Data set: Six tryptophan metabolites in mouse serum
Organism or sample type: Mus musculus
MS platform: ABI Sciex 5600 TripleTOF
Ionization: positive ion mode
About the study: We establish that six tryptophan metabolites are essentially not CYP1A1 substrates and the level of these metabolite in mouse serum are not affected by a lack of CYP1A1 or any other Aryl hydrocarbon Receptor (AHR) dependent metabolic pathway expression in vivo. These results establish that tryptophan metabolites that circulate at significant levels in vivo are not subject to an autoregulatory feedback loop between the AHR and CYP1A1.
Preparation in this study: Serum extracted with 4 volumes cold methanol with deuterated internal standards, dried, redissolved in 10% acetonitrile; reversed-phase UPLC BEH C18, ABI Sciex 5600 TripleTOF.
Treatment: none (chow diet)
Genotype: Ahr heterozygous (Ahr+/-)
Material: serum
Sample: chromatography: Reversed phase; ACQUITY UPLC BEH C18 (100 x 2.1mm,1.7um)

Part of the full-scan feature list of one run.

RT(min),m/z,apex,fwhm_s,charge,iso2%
8.72,548.2887,6.5e2,13,-,-
8.72,535.2877,5.5e2,10,-,-
8.72,367.2089,3.4e2,23,-,-
8.76,249.1092,2.0e3,8,-,-
8.76,331.2077,1.3e3,10,-,-
8.76,585.2069,1.2e3,13,-,-
8.76,130.9647,8.0e2,16,-,-
8.76,255.1592,7.4e2,13,-,-
8.76,606.4011,6.0e2,10,-,-
8.76,521.2630,5.6e2,13,-,-
8.76,53.0132,2.7e2,67,-,-
8.76,83.9964,1.7e2,60,-,-
8.81,493.3007,1.4e3,13,-,-
8.81,291.1806,1.0e3,8,-,-
8.81,834.3568,9.5e2,13,-,-
8.81,552.2590,8.3e2,34,-,-
8.81,293.1366,7.8e2,18,-,-
8.81,546.3063,6.1e2,13,-,-
8.81,531.2887,5.8e2,18,-,-
8.85,818.3646,2.1e3,10,-,-
8.89,495.2601,2.2e3,8,-,-
8.89,995.5697,1.9e3,10,-,-
8.89,253.1433,1.2e3,16,-,-
8.89,537.3229,8.8e2,13,-,-
8.89,60.0437,2.2e2,62,-,-
8.94,522.8919,2.4e3,26,-,-
8.94,817.3726,2.4e3,13,-,-
8.94,452.2800,2.1e3,8,-,-
8.94,287.6092,1.1e3,34,-,-
8.94,240.6427,1.0e3,28,-,-
8.94,267.0978,7.6e2,13,-,-
8.98,461.2564,1.7e3,23,-,-
8.98,514.6588,1.5e3,16,-,-
8.98,527.7860,1.4e3,13,-,-
8.98,812.3873,1.3e3,26,-,-
9.02,389.2678,2.0e3,21,-,-
9.02,584.0735,1.6e3,28,-,-
9.02,515.3427,1.3e3,16,-,-
9.02,276.1047,1.2e3,28,-,-
9.02,387.5707,4.8e2,62,-,-
